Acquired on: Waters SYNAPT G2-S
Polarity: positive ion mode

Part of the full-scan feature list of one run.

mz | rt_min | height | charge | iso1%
714.587 | 13.00 | 6.6e2 | - | -
1008.796 | 13.00 | 5.4e2 | 1 | 47
891.664 | 13.00 | 5.2e2 | 1 | 64
337.105 | 13.00 | 3.8e2 | - | -
818.660 | 13.00 | 3.8e2 | - | -
693.528 | 13.00 | 3.6e2 | - | -
864.675 | 13.02 | 2.1e3 | 1 | 56
638.607 | 13.02 | 1.5e3 | 1 | 51
838.661 | 13.02 | 1.2e3 | 1 | 57
819.599 | 13.02 | 5.1e2 | - | -
809.612 | 13.02 | 4.4e2 | 2 | 85
357.215 | 13.02 | 4.2e2 | - | -
601.437 | 13.02 | 3.9e2 | - | -
335.167 | 13.02 | 3.6e2 | - | -
792.590 | 13.03 | 5.0e3 | 1 | 50
131.064 | 13.05 | 6.5e2 | - | -
395.167 | 13.05 | 5.7e2 | - | -
240.233 | 13.05 | 5.0e2 | - | -
885.599 | 13.05 | 4.7e2 | - | -
172.094 | 13.05 | 4.2e2 | - | -
187.145 | 13.05 | 4.2e2 | - | -
621.364 | 13.05 | 4.1e2 | - | -
550.339 | 13.05 | 3.8e2 | - | -
255.219 | 13.07 | 4.4e3 | - | -
124.087 | 13.07 | 1.5e3 | - | -
150.113 | 13.07 | 9.8e2 | - | -
194.118 | 13.07 | 7.5e2 | - | -
379.194 | 13.07 | 4.3e2 | - | -
230.140 | 13.09 | 6.1e2 | - | -
165.114 | 13.09 | 5.7e2 | - | -
217.105 | 13.09 | 4.2e2 | - | -
125.987 | 13.10 | 4.0e3 | - | -
230.890 | 13.12 | 5.8e3 | - | -
144.992 | 13.12 | 2.6e3 | - | -
1040.179 | 13.15 | 8.4e3 | - | -
1040.346 | 13.15 | 7.4e3 | - | -
982.115 | 13.15 | 7.3e3 | - | -
1036.735 | 13.15 | 7.2e3 | - | -
1101.368 | 13.15 | 7.2e3 | - | -
1040.514 | 13.15 | 6.9e3 | - | -
